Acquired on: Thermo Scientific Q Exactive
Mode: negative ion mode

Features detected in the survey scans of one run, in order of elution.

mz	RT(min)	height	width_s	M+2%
132.954	7.01	3.2e5	23	-
131.071	7.01	2.3e5	167	-
271.192	7.01	2.2e5	14	-
208.935	7.01	8.6e5	5	-
101.061	7.01	6.7e5	116	-
145.070	7.01	2.9e5	18	-
203.056	7.01	2.9e5	15	-
138.056	7.01	2.0e5	18	-
204.043	7.02	1.2e6	10	33
464.302	7.02	1.2e6	9	-
150.056	7.02	9.4e5	15	-
210.932	7.02	3.2e5	5	-
164.840	7.02	1.0e6	14	-
208.061	7.02	2.8e5	5	-
220.971	7.02	2.2e5	8	-
80.965	7.02	2.0e5	7	-
175.025	7.03	2.6e5	12	-
74.024	7.03	2.5e5	2	-
162.842	7.03	1.1e6	13	-
166.835	7.03	4.3e5	7	-
295.059	7.03	2.6e5	9	-
268.909	7.03	2.5e5	7	-
152.884	7.03	2.4e5	14	-
112.040	7.03	2.4e5	25	-
252.942	7.03	2.4e5	12	-
166.051	7.04	3.6e5	29	-
150.887	7.04	2.2e5	16	-
235.073	7.04	2.9e5	10	-
167.066	7.05	3.6e5	87	-
128.999	7.05	2.4e5	14	-
317.162	7.05	1.3e6	5	-
106.041	7.05	3.7e5	2	-
330.919	7.06	3.3e5	11	-
94.965	7.06	4.7e5	21	-
272.035	7.07	3.1e5	6	-
322.078	7.07	2.6e5	6	-
155.911	7.07	2.5e5	6	-
223.025	7.07	2.4e5	7	-
273.098	7.07	2.2e5	19	-
281.036	7.07	1.1e6	11	-
119.947	7.07	8.5e5	48	-
247.082	7.07	5.3e5	14	-
234.048	7.07	5.0e5	12	-
256.040	7.07	5.0e5	8	-
217.072	7.07	4.5e5	16	-
148.040	7.07	3.3e5	14	-
122.976	7.07	1.9e5	11	-
258.055	7.08	1.6e6	9	-
97.029	7.08	1.3e6	6	-
224.068	7.08	1.2e6	8	-
294.032	7.08	1.1e6	8	40
98.025	7.08	7.6e5	17	-
261.055	7.08	7.3e5	8	-
191.020	7.08	4.4e5	11	-
257.103	7.08	3.2e5	18	-
260.044	7.08	3.1e5	6	-
111.009	7.08	2.9e5	24	-
327.993	7.08	2.8e5	7	-
184.927	7.08	2.1e5	5	-
185.046	7.08	2.0e5	16	-
146.025	7.08	1.9e5	121	-
154.015	7.08	1.9e5	11	-
134.047	7.08	1.0e6	24	-
226.012	7.08	9.0e5	18	36
90.019	7.08	4.7e5	36	-
182.930	7.08	4.6e5	6	-
85.029	7.09	8.1e5	12	-
254.080	7.09	8.0e5	9	-
187.061	7.09	7.7e5	10	-
118.970	7.09	6.2e5	28	-
195.007	7.09	4.5e5	4	-
122.061	7.09	4.1e5	10	-
135.895	7.09	2.9e5	18	-
175.061	7.09	2.6e5	11	-
98.967	7.10	1.7e6	21	-
257.176	7.10	1.3e6	8	-
309.043	7.10	8.7e5	7	-
215.056	7.10	6.3e5	9	-
171.103	7.10	4.8e5	65	-
192.959	7.10	4.5e5	38	-
194.046	7.10	4.0e5	9	-
218.034	7.10	3.7e5	13	-
280.042	7.10	3.6e5	11	-
311.040	7.10	3.6e5	8	-
287.187	7.10	3.5e5	6	-
225.017	7.10	3.5e5	5	-
199.170	7.10	2.9e5	171	-
227.202	7.10	2.9e5	174	-
121.944	7.10	2.8e5	48	-
299.187	7.10	2.8e5	11	-
256.077	7.10	2.7e5	10	-
237.041	7.10	2.1e5	9	-
257.140	7.10	2.0e5	16	-
297.032	7.10	2.0e5	8	-
221.034	7.10	1.3e6	14	-
256.236	7.10	7.6e5	73	-
173.004	7.10	4.8e5	13	-
214.072	7.10	4.7e5	8	-
192.030	7.10	3.5e5	11	-
268.997	7.10	2.1e5	11	-
233.017	7.10	1.9e5	12	-
229.072	7.11	4.0e5	19	-
74.025	7.11	3.0e5	45	-
145.016	7.11	2.6e5	3	-
273.067	7.12	8.1e5	8	-
136.892	7.12	7.8e5	21	-
209.949	7.12	6.3e5	11	-
304.063	7.12	5.2e5	19	-
114.020	7.12	1.9e5	41	-
105.038	7.12	4.1e5	58	-
303.233	7.12	3.7e5	57	-
302.066	7.13	1.7e6	19	-
284.268	7.13	6.8e5	75	-
183.061	7.13	5.3e5	28	-
173.009	7.13	4.5e5	17	-
253.032	7.13	3.0e5	15	-
142.999	7.13	1.7e6	9	-
106.041	7.14	5.7e5	1	-
157.087	7.14	4.2e5	21	-
146.008	7.14	3.0e5	10	-
281.249	7.14	4.9e5	68	-
102.018	7.14	3.1e5	9	-
151.040	7.14	3.1e5	23	-
145.016	7.14	2.9e5	4	-
157.123	7.15	6.9e5	352	-
243.082	7.15	3.5e5	28	-
91.031	7.15	3.5e5	5	-
321.051	7.15	2.2e5	12	-
195.030	7.16	1.6e6	12	-
141.070	7.16	3.5e5	17	-
111.020	7.17	5.8e5	23	-
171.139	7.18	3.1e5	350	-
273.171	7.19	7.2e5	13	-
236.005	7.19	3.2e5	80	-
155.010	7.20	4.6e5	15	-
145.016	7.20	2.1e5	2	-
243.062	7.20	6.4e5	17	-
246.056	7.20	6.1e5	29	-
366.142	7.20	3.5e5	9	-
263.097	7.20	2.0e5	33	-
306.058	7.21	1.2e6	14	-
254.016	7.22	1.5e6	101	-
417.322	7.22	5.4e5	131	-
118.041	7.22	3.9e5	34	-
632.301	7.22	2.8e5	12	-
143.108	7.23	5.7e5	217	-
121.031	7.24	4.8e5	45	-
140.963	7.26	3.7e5	17	-
259.155	7.26	3.8e5	22	-
244.163	7.27	2.6e5	10	-
329.085	7.28	7.6e5	18	-
179.038	7.28	6.8e5	21	-
136.052	7.28	3.0e5	33	-
191.045	7.29	2.2e5	17	-
326.111	7.30	1.1e6	17	-
99.009	7.31	6.6e5	25	-
174.017	7.31	2.5e5	15	-
389.291	7.32	1.4e6	92	-
127.001	7.32	4.5e5	46	-
185.043	7.33	2.2e5	8	-
106.041	7.34	4.3e5	2	-
141.071	7.34	3.8e5	4	-
141.071	7.36	3.5e5	6	-
140.964	7.38	3.8e5	5	-
179.038	7.40	7.1e5	11	-
229.145	7.41	3.2e5	20	-
133.051	7.46	2.1e5	12	-
157.037	7.50	9.7e5	15	-
322.077	7.51	3.2e5	9	-
276.062	7.53	2.0e5	9	-
140.964	7.55	4.0e5	4	-
303.081	7.55	2.3e5	8	-
88.040	7.55	2.2e5	13	-
256.077	7.56	1.2e6	8	-
437.214	7.57	5.6e5	6	-
300.107	7.57	2.7e5	8	-
146.082	7.57	3.5e5	8	-
140.965	7.58	3.8e5	6	-
141.071	7.58	3.6e5	1	-
299.006	7.58	2.1e5	37	-
141.070	7.61	3.8e5	3	-
181.014	7.61	3.3e5	14	-
189.077	7.62	2.2e5	13	-
199.038	7.62	2.1e5	9	-
140.963	7.63	4.0e5	2	-
106.041	7.65	3.5e5	1	-
151.026	7.68	8.5e5	10	-
160.061	7.69	8.4e5	9	-
140.962	7.69	3.5e5	4	-
152.996	7.69	2.2e5	10	-
215.129	7.70	8.0e5	10	-
223.020	7.70	5.3e5	40	-
141.070	7.70	4.0e5	5	-
137.036	7.71	2.6e5	14	-
116.035	7.73	7.2e5	12	-
140.964	7.73	4.1e5	3	-
130.051	7.74	3.9e5	12	-
175.061	7.74	2.6e5	26	-
141.071	7.75	4.0e5	5	-
349.081	7.75	3.1e5	8	-
